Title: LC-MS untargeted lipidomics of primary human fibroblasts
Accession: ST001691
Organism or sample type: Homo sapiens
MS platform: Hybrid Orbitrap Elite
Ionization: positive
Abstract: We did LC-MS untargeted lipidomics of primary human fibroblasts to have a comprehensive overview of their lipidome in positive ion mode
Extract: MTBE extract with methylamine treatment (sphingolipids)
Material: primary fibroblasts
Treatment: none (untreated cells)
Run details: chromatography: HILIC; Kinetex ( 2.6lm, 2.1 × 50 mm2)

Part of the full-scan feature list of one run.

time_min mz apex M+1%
6.79 271.227 3.9e3 -
6.81 224.128 1.4e4 -
6.81 450.321 5.5e3 -
6.81 667.642 5.0e3 -
6.81 241.180 4.6e3 -
6.81 244.155 4.4e3 -
6.82 372.347 1.3e4 -
6.82 297.243 7.8e3 -
6.82 253.131 4.3e3 -
6.82 344.279 4.1e3 -
6.82 298.222 3.5e3 -
6.84 224.186 5.8e3 -
6.84 686.200 5.2e3 -
6.84 484.384 4.7e3 -
6.85 405.263 9.1e3 -
6.85 296.243 9.1e3 -
6.85 252.997 7.7e3 -
6.85 500.358 5.2e3 -
6.85 325.220 3.6e3 -
6.85 244.206 3.6e3 -
6.86 347.183 1.3e4 -
6.86 389.251 1.3e4 -
6.86 220.206 6.8e3 -
6.86 272.186 6.0e3 -
6.86 324.202 5.8e3 -
6.86 980.278 5.4e3 -
6.86 249.170 4.8e3 -
6.86 221.139 4.7e3 -
6.86 327.254 4.2e3 -
6.86 352.269 3.9e3 -
6.86 478.372 3.9e3 -
6.86 873.267 3.8e3 -
6.88 201.142 2.1e4 -
6.88 317.193 1.6e4 -
6.88 259.098 1.4e4 -
6.88 315.178 1.3e4 -
6.88 416.232 1.0e4 -
6.88 407.056 7.6e3 -
6.88 310.231 7.4e3 -
6.88 329.194 7.2e3 -
